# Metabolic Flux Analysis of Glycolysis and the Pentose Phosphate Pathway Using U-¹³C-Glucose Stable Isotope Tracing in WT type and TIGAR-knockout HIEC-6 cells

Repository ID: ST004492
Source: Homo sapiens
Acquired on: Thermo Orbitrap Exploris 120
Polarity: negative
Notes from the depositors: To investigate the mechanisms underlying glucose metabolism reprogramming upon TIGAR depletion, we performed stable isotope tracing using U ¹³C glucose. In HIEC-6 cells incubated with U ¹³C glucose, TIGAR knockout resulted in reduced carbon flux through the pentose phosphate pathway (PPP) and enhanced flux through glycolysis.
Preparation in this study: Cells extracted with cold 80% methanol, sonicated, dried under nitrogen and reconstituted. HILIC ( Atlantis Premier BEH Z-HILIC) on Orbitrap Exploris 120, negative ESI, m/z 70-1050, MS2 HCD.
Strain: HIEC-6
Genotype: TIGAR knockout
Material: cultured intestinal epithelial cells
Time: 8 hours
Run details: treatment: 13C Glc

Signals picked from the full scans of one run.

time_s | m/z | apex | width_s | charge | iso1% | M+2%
32 | 565.3624 | 3.0e5 | 4 | - | - | -
32 | 558.3336 | 2.3e5 | 4 | 1 | 33 | -
32 | 556.3177 | 2.0e5 | 3 | - | - | -
32 | 626.1828 | 2.0e5 | 4 | - | - | -
33 | 568.3621 | 6.4e5 | 3 | 1 | 40 | -
33 | 509.2884 | 5.5e5 | 4 | - | - | -
33 | 201.1132 | 2.7e5 | 1 | - | - | -
33 | 664.3813 | 2.5e5 | 4 | 1 | 33 | -
33 | 612.2611 | 2.4e5 | 3 | 1 | 37 | -
33 | 125.0972 | 1.8e5 | 1 | - | - | -
33 | 602.3464 | 1.6e6 | 4 | 1 | 33 | -
33 | 555.2725 | 1.1e6 | 4 | 1 | 32 | -
33 | 508.3409 | 9.1e5 | 4 | - | - | -
33 | 604.3626 | 6.8e5 | 4 | 1 | 31 | -
33 | 537.3312 | 4.7e5 | 2 | 1 | 28 | -
33 | 600.3308 | 4.6e5 | 2 | 1 | 28 | -
33 | 627.3498 | 3.8e5 | 4 | - | - | -
33 | 563.3466 | 3.2e5 | 3 | 1 | 28 | -
33 | 530.3016 | 3.1e5 | 2 | 1 | 31 | 32
33 | 608.3934 | 2.0e5 | 4 | - | - | -
33 | 557.3200 | 1.9e5 | 3 | - | - | -
33 | 833.5181 | 1.8e5 | 5 | - | - | -
33 | 566.3822 | 1.7e5 | 3 | - | - | -
33 | 256.1918 | 1.7e5 | 2 | - | - | -
33 | 241.1445 | 1.7e5 | 9 | - | - | -
33 | 526.2943 | 1.7e6 | 2 | 1 | 31 | -
33 | 552.3308 | 1.5e6 | 2 | 1 | 26 | -
33 | 464.3147 | 9.0e5 | 2 | 1 | 27 | -
33 | 506.3252 | 8.5e5 | 3 | - | - | -
33 | 462.2991 | 7.9e5 | 2 | 1 | 26 | -
33 | 578.3465 | 7.7e5 | 3 | 1 | 33 | -
33 | 187.1340 | 6.3e5 | 1 | - | - | -
33 | 199.1340 | 6.1e5 | 2 | 1 | 12 | -
33 | 526.3142 | 6.1e5 | 2 | 1 | 27 | 74
33 | 401.0878 | 5.7e5 | 1 | 1 | 19 | -
33 | 277.0176 | 5.0e5 | 1 | - | - | -
33 | 540.3308 | 4.6e5 | 2 | 1 | 26 | -
33 | 185.1183 | 4.5e5 | 2 | - | - | -
33 | 566.3464 | 4.2e5 | 3 | 1 | 33 | -
33 | 287.2228 | 3.1e5 | 2 | - | - | -
33 | 502.2945 | 3.1e5 | 2 | - | - | -
33 | 258.9723 | 2.7e5 | 2 | - | - | -
33 | 345.2282 | 2.4e5 | 1 | - | - | -
33 | 624.2037 | 2.4e5 | 2 | 1 | 33 | -
33 | 636.3495 | 2.3e5 | 3 | 1 | 43 | -
33 | 678.3987 | 2.2e5 | 2 | - | - | -
33 | 540.3671 | 2.1e5 | 2 | 1 | 37 | -
33 | 249.0323 | 1.9e5 | 1 | - | - | -
33 | 933.5351 | 1.8e5 | 2 | 1 | 57 | -
33 | 931.5187 | 1.7e5 | 2 | 1 | 56 | -
33 | 197.1183 | 1.7e5 | 2 | - | - | -
33 | 498.2628 | 1.0e6 | 2 | 1 | 28 | -
33 | 436.2834 | 9.4e5 | 2 | 1 | 30 | -
33 | 452.2783 | 8.1e5 | 2 | 1 | 22 | -
33 | 172.9914 | 6.5e5 | 1 | - | - | -
33 | 177.0921 | 4.5e5 | 1 | - | - | -
33 | 365.1175 | 3.2e5 | 1 | - | - | -
33 | 600.2036 | 2.9e5 | 2 | - | - | -
33 | 149.0608 | 2.9e5 | 1 | - | - | -
33 | 514.3247 | 2.7e5 | 1 | - | - | -
33 | 287.1401 | 2.6e5 | 1 | - | - | -
33 | 450.2626 | 2.3e5 | 2 | - | - | -
33 | 255.1027 | 2.2e5 | 1 | - | - | -
33 | 221.0820 | 2.2e5 | 1 | - | - | -
33 | 181.0506 | 2.2e5 | 1 | - | - | -
33 | 349.1059 | 2.1e5 | 1 | - | - | -
33 | 476.2783 | 1.9e5 | 2 | - | - | -
33 | 444.2238 | 1.9e5 | 1 | - | - | -
33 | 225.1609 | 1.8e5 | 1 | - | - | -
33 | 527.2869 | 1.8e5 | 1 | - | - | -
34 | 285.1262 | 4.9e5 | 2 | - | - | -
34 | 134.0473 | 4.0e5 | 2 | - | - | -
34 | 270.1171 | 2.1e5 | 1 | - | - | -
34 | 173.1183 | 1.7e5 | 2 | - | - | -
34 | 498.2895 | 9.4e5 | 2 | 1 | 31 | -
34 | 380.2207 | 2.2e5 | 4 | - | - | -
34 | 193.0974 | 1.7e5 | 1 | - | - | -
34 | 458.0615 | 1.7e5 | 1 | - | - | -
34 | 166.0146 | 2.0e5 | 2 | - | - | -
34 | 389.0269 | 8.4e5 | 2 | 1 | 15 | -
34 | 74.0070 | 6.9e5 | 2 | - | - | -
34 | 333.0916 | 2.9e5 | 2 | 1 | 21 | -
34 | 751.4338 | 1.7e5 | 4 | - | - | -
35 | 433.0167 | 1.1e6 | 2 | 1 | 21 | 6
35 | 289.1017 | 7.0e5 | 2 | 1 | 19 | -
35 | 418.0691 | 2.0e5 | 2 | - | - | -
35 | 188.0387 | 5.9e5 | 2 | 1 | 8 | -
35 | 154.9474 | 2.2e5 | 10 | - | - | -
36 | 201.0255 | 2.1e5 | 41 | - | - | -
36 | 112.9856 | 8.8e5 | 2 | - | - | -
36 | 165.8373 | 5.5e5 | 2 | - | - | -
37 | 191.9838 | 2.8e5 | 21 | - | - | -
37 | 118.9269 | 2.9e5 | 2 | - | - | -
38 | 159.9392 | 5.8e5 | 1 | - | - | -
38 | 168.9894 | 5.2e5 | 4 | - | - | -
39 | 195.9058 | 3.6e5 | 59 | - | - | -
39 | 172.9579 | 1.7e5 | 27 | - | - | -
40 | 161.9136 | 3.0e5 | 23 | - | - | -
41 | 135.8948 | 4.2e5 | 3 | 1 | 8 | -
41 | 144.8664 | 3.4e5 | 7 | - | - | -
42 | 304.9791 | 3.8e5 | 58 | - | - | -
42 | 168.9893 | 5.3e5 | 1 | - | - | -
42 | 118.9269 | 2.8e5 | 17 | - | - | -
43 | 235.9737 | 1.7e6 | 2 | - | - | -
43 | 168.9893 | 5.3e5 | 1 | - | - | -
43 | 114.9341 | 4.9e5 | 43 | - | - | -
43 | 141.0169 | 8.2e5 | 6 | - | - | -
44 | 207.0121 | 3.1e5 | 5 | - | - | -
44 | 154.9474 | 2.5e5 | 11 | - | - | -
44 | 168.9894 | 5.2e5 | 7 | - | - | -
44 | 238.9128 | 4.5e5 | 52 | - | - | -
45 | 235.9736 | 1.7e6 | 1 | - | - | -
45 | 159.9392 | 5.1e5 | 2 | - | - | -
45 | 142.9249 | 3.7e5 | 5 | - | - | -
45 | 190.8593 | 2.8e5 | 26 | - | - | -
46 | 144.8664 | 3.7e5 | 5 | - | - | -
46 | 159.9392 | 5.0e5 | 1 | - | - | -
47 | 165.8373 | 8.3e5 | 23 | - | - | -
47 | 207.0121 | 2.4e5 | 2 | - | - | -
47 | 129.0557 | 8.5e5 | 2 | - | - | -
48 | 114.9493 | 2.8e5 | 5 | - | - | -
48 | 142.9249 | 3.2e5 | 7 | - | - | -
49 | 141.0169 | 7.4e5 | 4 | - | - | -
49 | 146.8634 | 2.6e5 | 41 | - | - | -
49 | 144.8664 | 3.4e5 | 4 | - | - | -
50 | 371.0594 | 2.7e5 | 9 | - | - | -
50 | 163.8403 | 8.3e5 | 47 | - | - | -
50 | 167.8344 | 3.0e5 | 16 | - | - | -
50 | 192.8563 | 1.8e5 | 28 | - | - | -
51 | 159.9392 | 4.6e5 | 3 | - | - | -
51 | 135.8948 | 3.7e5 | 1 | - | - | -
52 | 146.9660 | 2.5e5 | 18 | - | - | -
52 | 136.8917 | 9.6e5 | 1 | - | - | -
52 | 141.0169 | 7.1e5 | 2 | - | - | -
52 | 186.8466 | 2.5e5 | 2 | - | - | -
52 | 209.8529 | 2.5e5 | 1 | - | - | -
52 | 157.9010 | 2.1e5 | 2 | - | - | -
52 | 188.8437 | 1.9e5 | 1 | - | - | -
52 | 232.8592 | 1.7e5 | 1 | - | - | -
52 | 129.0557 | 1.2e6 | 8 | 1 | 8 | -
53 | 165.0782 | 2.4e5 | 4 | - | - | -
53 | 132.9002 | 1.7e5 | 5 | - | - | -
53 | 168.9894 | 4.9e5 | 3 | - | - | -
54 | 141.0169 | 7.5e5 | 1 | - | - | -
54 | 154.9474 | 2.1e5 | 2 | - | - | -
54 | 235.9737 | 1.7e6 | 10 | - | - | -
55 | 136.8917 | 9.7e5 | 5 | - | - | -
55 | 144.8664 | 3.8e5 | 3 | - | - | -
55 | 135.8948 | 3.6e5 | 4 | - | - | -
55 | 159.9392 | 4.6e5 | 2 | - | - | -
55 | 168.9894 | 5.0e5 | 2 | - | - | -
55 | 168.0666 | 1.7e6 | 1 | - | - | -
55 | 141.0169 | 7.2e5 | 1 | - | - | -
56 | 117.9287 | 9.5e5 | 4 | - | - | -
56 | 141.0170 | 7.3e5 | 2 | - | - | -
56 | 146.9660 | 2.8e5 | 4 | - | - | -
57 | 114.9493 | 2.6e5 | 7 | - | - | -
57 | 191.9838 | 2.2e5 | 2 | - | - | -
57 | 119.9470 | 2.2e5 | 12 | - | - | -
57 | 223.0284 | 1.8e6 | 1 | - | - | -
57 | 166.0510 | 9.9e5 | 2 | 1 | 9 | -
57 | 267.9919 | 3.6e5 | 5 | 1 | 8 | -
57 | 135.8948 | 3.5e5 | 3 | - | - | -
57 | 142.9249 | 3.3e5 | 4 | - | - | -
57 | 146.9660 | 3.0e5 | 3 | - | - | -
57 | 249.9813 | 2.5e5 | 4 | 1 | 9 | -
57 | 122.0612 | 2.5e5 | 2 | - | - | -
58 | 158.9394 | 1.4e6 | 1 | - | - | -
58 | 118.9269 | 2.6e5 | 3 | - | - | -
58 | 138.0561 | 2.2e5 | 4 | - | - | -
58 | 141.0169 | 7.9e5 | 2 | - | - | -
58 | 159.9392 | 4.6e5 | 2 | - | - | -
58 | 154.9474 | 2.4e5 | 4 | - | - | -
58 | 136.8917 | 9.0e5 | 2 | - | - | -
59 | 168.9894 | 5.5e5 | 4 | - | - | -
59 | 191.9838 | 2.4e5 | 2 | - | - | -
59 | 135.8948 | 3.5e5 | 4 | - | - | -
59 | 85.0043 | 2.1e5 | 8 | - | - | -
59 | 229.9298 | 3.2e5 | 61 | - | - | -
60 | 141.0169 | 7.9e5 | 2 | - | - | -
60 | 119.9470 | 2.1e5 | 3 | - | - | -
60 | 235.9737 | 1.7e6 | 6 | - | - | -
60 | 146.9659 | 3.2e5 | 1 | - | - | -
61 | 141.0169 | 8.8e5 | 1 | - | - | -
61 | 191.9838 | 2.2e5 | 4 | - | - | -
61 | 159.9392 | 4.5e5 | 4 | - | - | -
61 | 142.9250 | 3.1e5 | 10 | - | - | -
62 | 136.8917 | 9.5e5 | 2 | - | - | -
62 | 141.0169 | 8.4e5 | 2 | - | - | -
62 | 165.8373 | 6.8e5 | 2 | - | - | -
62 | 144.8664 | 3.5e5 | 2 | - | - | -
62 | 167.8344 | 2.6e5 | 12 | - | - | -
62 | 168.9893 | 4.8e5 | 2 | - | - | -
62 | 119.9470 | 2.1e5 | 4 | - | - | -
63 | 184.0695 | 3.1e5 | 1 | - | - | -
63 | 160.9358 | 1.0e6 | 2 | - | - | -
63 | 139.0765 | 4.6e5 | 1 | - | - | -
63 | 101.0608 | 2.6e5 | 2 | - | - | -
63 | 190.8593 | 2.7e5 | 21 | - | - | -
64 | 136.8917 | 9.9e5 | 2 | - | - | -
64 | 165.8374 | 7.0e5 | 2 | - | - | -
64 | 99.9258 | 2.5e5 | 48 | - | - | -
64 | 375.0308 | 4.9e5 | 7 | - | - | -
64 | 160.9358 | 9.6e5 | 1 | - | - | -
64 | 168.9894 | 5.7e5 | 4 | - | - | -
65 | 136.8917 | 1.2e6 | 1 | - | - | -
65 | 159.9392 | 4.6e5 | 4 | - | - | -
65 | 135.8948 | 4.6e5 | 3 | - | - | -
65 | 268.0439 | 4.2e5 | 4 | 1 | 15 | -
65 | 322.9841 | 3.4e5 | 4 | - | - | -
65 | 452.9742 | 2.5e5 | 5 | 1 | 24 | -
65 | 316.8901 | 2.3e5 | 11 | - | - | -
65 | 299.0071 | 2.0e5 | 4 | 1 | 17 | 49
65 | 263.0068 | 2.0e5 | 5 | - | - | -
65 | 205.0482 | 4.6e5 | 4 | 1 | 11 | -
65 | 300.0050 | 3.9e5 | 4 | - | - | -
65 | 203.0866 | 3.4e5 | 8 | - | - | -
65 | 217.8539 | 3.2e5 | 5 | - | - | -
65 | 411.1038 | 2.4e5 | 3 | 1 | 20 | -
65 | 132.9002 | 2.0e5 | 14 | - | - | -
65 | 216.8538 | 1.2e6 | 5 | - | - | -
65 | 202.0788 | 5.4e5 | 8 | 1 | 21 | -
65 | 264.9810 | 4.0e5 | 3 | 1 | 13 | -
65 | 287.0513 | 3.7e5 | 5 | - | - | -
65 | 73.0295 | 2.9e5 | 23 | - | - | -
65 | 275.9605 | 2.8e5 | 4 | 1 | 12 | 33
65 | 283.9914 | 2.5e5 | 3 | 1 | 23 | -
65 | 201.0710 | 1.8e5 | 7 | - | - | -
66 | 389.1218 | 6.2e5 | 3 | 1 | 20 | -
66 | 241.0249 | 1.9e5 | 4 | - | - | -
66 | 438.0265 | 1.8e5 | 5 | 1 | 28 | -
66 | 433.0857 | 1.7e5 | 3 | - | - | -
66 | 135.8948 | 4.2e5 | 5 | - | - | -
66 | 101.0608 | 4.7e5 | 4 | - | - | -
66 | 522.2838 | 3.3e5 | 31 | - | - | -
66 | 191.9838 | 2.4e5 | 3 | - | - | -
67 | 160.9358 | 8.7e5 | 1 | - | - | -
67 | 165.8373 | 6.3e5 | 10 | - | - | -
68 | 235.9737 | 1.7e6 | 7 | - | - | -
68 | 114.9493 | 2.6e5 | 9 | - | - | -
68 | 73.0295 | 2.2e5 | 7 | - | - | -
68 | 168.9894 | 4.9e5 | 3 | - | - | -
68 | 141.0169 | 8.7e5 | 2 | - | - | -
69 | 141.0169 | 8.5e5 | 2 | - | - | -
69 | 159.9392 | 4.4e5 | 2 | - | - | -
69 | 154.9474 | 2.3e5 | 16 | - | - | -
69 | 115.0401 | 1.8e5 | 4 | - | - | -
70 | 168.9894 | 4.7e5 | 3 | - | - | -
70 | 118.9269 | 2.3e5 | 5 | - | - | -
70 | 142.9249 | 3.0e5 | 2 | - | - | -
71 | 159.9392 | 4.2e5 | 1 | 1 | 7 | -
71 | 146.9660 | 3.1e5 | 4 | - | - | -
71 | 114.9493 | 2.5e5 | 5 | - | - | -
71 | 117.9287 | 8.9e5 | 16 | - | - | -
71 | 146.9660 | 3.5e5 | 7 | - | - | -
72 | 134.0472 | 3.3e5 | 4 | 1 | 8 | -
72 | 142.9249 | 2.7e5 | 2 | - | - | -
72 | 141.0169 | 8.9e5 | 2 | - | - | -
72 | 135.8948 | 3.2e5 | 3 | - | - | -
73 | 119.9470 | 2.3e5 | 6 | - | - | -
73 | 168.9894 | 4.7e5 | 2 | - | - | -
73 | 159.9392 | 4.2e5 | 3 | - | - | -
74 | 167.8344 | 1.9e5 | 16 | - | - | -
74 | 600.3243 | 2.9e5 | 29 | - | - | -
74 | 621.3054 | 2.0e5 | 29 | - | - | -
74 | 235.9737 | 1.7e6 | 6 | - | - | -
74 | 144.8664 | 2.3e5 | 2 | - | - | -
74 | 82.9541 | 2.4e5 | 2 | - | - | -
75 | 168.9894 | 4.8e5 | 4 | - | - | -
75 | 142.9249 | 2.6e5 | 3 | - | - | -
75 | 135.8948 | 3.2e5 | 13 | - | - | -
75 | 118.9269 | 2.3e5 | 2 | - | - | -
75 | 92.9280 | 1.7e5 | 11 | - | - | -
76 | 136.8917 | 8.1e5 | 3 | - | - | -
76 | 159.9392 | 4.2e5 | 4 | - | - | -
76 | 114.9341 | 4.1e5 | 27 | - | - | -
76 | 154.9474 | 2.3e5 | 3 | - | - | -
76 | 160.9357 | 1.0e6 | 1 | - | - | -
76 | 114.9493 | 2.4e5 | 2 | - | - | -
76 | 119.9470 | 2.4e5 | 2 | - | - | -
77 | 599.3204 | 9.3e5 | 31 | - | - | -
77 | 142.9249 | 2.6e5 | 3 | - | - | -
77 | 118.9269 | 2.4e5 | 11 | - | - | -
77 | 73.0295 | 2.1e5 | 5 | - | - | -
78 | 181.0506 | 2.3e5 | 1 | - | - | -
78 | 141.0169 | 8.4e5 | 1 | - | - | -
78 | 85.0043 | 2.5e5 | 23 | - | - | -
78 | 144.8664 | 2.4e5 | 4 | - | - | -
78 | 619.2889 | 4.8e5 | 28 | 1 | 34 | -
78 | 597.3046 | 5.3e5 | 30 | - | - | -
78 | 172.9579 | 2.1e5 | 11 | - | - | -
78 | 201.0255 | 2.1e5 | 4 | - | - | -
79 | 181.0506 | 2.7e5 | 3 | 1 | 11 | -
79 | 136.8917 | 7.5e5 | 7 | - | - | -
80 | 141.0169 | 9.0e5 | 2 | - | - | -
80 | 159.9392 | 4.1e5 | 4 | - | - | -
80 | 146.9660 | 2.9e5 | 2 | - | - | -
80 | 114.9493 | 2.4e5 | 2 | - | - | -
80 | 114.9493 | 2.5e5 | 2 | - | - | -
81 | 226.8303 | 5.4e5 | 2 | - | - | -
81 | 126.9050 | 1.5e6 | 2 | - | - | -
81 | 73.0295 | 2.3e5 | 3 | - | - | -
81 | 198.0884 | 4.2e5 | 4 | - | - | -
81 | 142.9249 | 2.5e5 | 3 | - | - | -
82 | 168.9894 | 4.4e5 | 3 | - | - | -
82 | 146.9660 | 2.9e5 | 2 | - | - | -
82 | 243.0622 | 8.4e5 | 3 | 1 | 10 | -
82 | 279.0390 | 2.8e5 | 4 | 1 | 11 | 31
83 | 114.9493 | 2.4e5 | 2 | - | - | -
83 | 154.9474 | 2.4e5 | 12 | - | - | -
83 | 159.9392 | 4.1e5 | 3 | - | - | -
83 | 116.9725 | 2.3e5 | 17 | - | - | -
84 | 142.9249 | 2.6e5 | 3 | - | - | -
84 | 119.9470 | 2.4e5 | 7 | - | - | -
84 | 73.0295 | 2.2e5 | 6 | - | - | -
84 | 135.0313 | 4.1e5 | 2 | 1 | 8 | -
84 | 146.9660 | 3.1e5 | 5 | - | - | -
84 | 165.8373 | 3.5e5 | 3 | - | - | -
84 | 168.9894 | 4.2e5 | 2 | - | - | -
84 | 121.0295 | 4.1e5 | 1 | - | - | -
85 | 141.0169 | 9.4e5 | 6 | - | - | -
85 | 114.9493 | 2.4e5 | 1 | - | - | -
85 | 273.1279 | 3.9e5 | 7 | 1 | 13 | 5
85 | 159.9392 | 3.8e5 | 1 | - | - | -
85 | 201.0255 | 2.1e5 | 5 | - | - | -
86 | 117.9287 | 8.7e5 | 12 | - | - | -
86 | 121.0295 | 7.5e5 | 3 | 1 | 8 | -
86 | 159.9392 | 3.6e5 | 3 | 1 | 6 | -
86 | 112.0517 | 2.8e5 | 4 | - | - | -
86 | 114.9493 | 2.2e5 | 2 | - | - | -
87 | 136.8917 | 7.1e5 | 9 | - | - | -
87 | 168.9894 | 4.2e5 | 1 | - | - | -
88 | 141.0169 | 1.1e6 | 2 | - | - | -
89 | 73.0295 | 2.1e5 | 4 | - | - | -
89 | 141.0169 | 9.6e5 | 1 | - | - | -
90 | 271.9404 | 2.8e5 | 60 | - | - | -
90 | 119.9470 | 2.4e5 | 4 | - | - | -
90 | 201.0255 | 2.5e5 | 5 | 1 | 8 | -
90 | 159.9392 | 3.7e5 | 2 | - | - | -
90 | 146.9660 | 3.2e5 | 3 | - | - | -
90 | 118.9269 | 2.0e5 | 6 | - | - | -
91 | 234.9915 | 2.5e5 | 3 | - | - | -
91 | 159.9392 | 3.6e5 | 3 | - | - | -
91 | 146.9660 | 3.3e5 | 2 | - | - | -
91 | 201.0255 | 2.3e5 | 2 | 1 | 16 | 17
91 | 211.9292 | 2.2e5 | 27 | - | - | -
91 | 163.8403 | 3.2e5 | 3 | - | - | -
91 | 119.9470 | 2.4e5 | 2 | - | - | -
92 | 209.0455 | 3.6e5 | 4 | - | - | -
92 | 114.9493 | 2.3e5 | 6 | - | - | -
93 | 142.9250 | 2.1e5 | 2 | - | - | -
93 | 154.9474 | 2.1e5 | 4 | - | - | -
93 | 118.9269 | 1.8e5 | 2 | - | - | -
93 | 119.9470 | 2.6e5 | 1 | - | - | -
93 | 116.9725 | 2.3e5 | 2 | - | - | -
93 | 160.9358 | 6.0e5 | 1 | - | - | -
93 | 143.9915 | 1.7e5 | 2 | - | - | -
94 | 144.8664 | 4.4e5 | 1 | - | - | -
94 | 190.8593 | 3.2e5 | 1 | - | - | -
94 | 125.8924 | 2.9e5 | 1 | - | - | -
94 | 192.8563 | 2.3e5 | 1 | - | - | -
94 | 171.8853 | 1.7e6 | 1 | - | - | -
94 | 106.9184 | 6.1e5 | 1 | - | - | -
94 | 173.8824 | 6.0e5 | 1 | - | - | -
94 | 73.0295 | 2.1e5 | 2 | - | - | -
95 | 161.9136 | 8.4e5 | 2 | - | - | -
95 | 73.0295 | 2.6e5 | 3 | - | - | -
95 | 371.8613 | 2.2e5 | 3 | - | - | -
95 | 115.9207 | 2.9e5 | 5 | - | - | -
95 | 502.8503 | 2.7e5 | 2 | - | - | -
95 | 245.8853 | 2.7e5 | 2 | - | - | -
95 | 417.8727 | 2.4e5 | 3 | - | - | -
95 | 456.8390 | 2.0e5 | 3 | - | - | -
95 | 241.9227 | 2.0e5 | 4 | - | - | -
96 | 249.8920 | 1.6e6 | 2 | - | - | -
96 | 202.0788 | 1.4e6 | 3 | 1 | 13 | -
96 | 225.9266 | 1.4e6 | 3 | - | - | -
96 | 247.8984 | 9.2e5 | 2 | - | - | -
96 | 210.9498 | 7.6e5 | 2 | 1 | 15 | -
96 | 211.9466 | 7.5e5 | 2 | - | - | -
96 | 231.9436 | 7.3e5 | 3 | - | - | -
96 | 201.9061 | 5.9e5 | 3 | - | - | -
96 | 587.8279 | 2.6e5 | 2 | - | - | -
96 | 201.8995 | 2.5e5 | 2 | - | - | -
96 | 672.8058 | 1.9e5 | 2 | - | - | -
96 | 203.0866 | 9.8e5 | 2 | - | - | -
96 | 401.8987 | 6.6e5 | 2 | - | - | -
96 | 201.0710 | 5.7e5 | 2 | 1 | 25 | 19
96 | 168.9894 | 5.7e5 | 5 | - | - | -
96 | 486.8763 | 4.1e5 | 2 | - | - | -
96 | 571.8539 | 3.3e5 | 2 | - | - | -
96 | 316.9211 | 2.8e5 | 3 | - | - | -
96 | 286.8838 | 2.0e5 | 3 | - | - | -
96 | 235.8439 | 3.0e5 | 4 | - | - | -
97 | 217.8782 | 9.7e5 | 4 | - | - | -
97 | 141.0170 | 7.1e5 | 2 | - | - | -
97 | 240.9249 | 2.6e5 | 4 | - | - | -
97 | 171.8853 | 1.6e6 | 4 | - | - | -
97 | 216.8804 | 4.8e5 | 2 | - | - | -
97 | 125.8924 | 4.0e5 | 2 | - | - | -
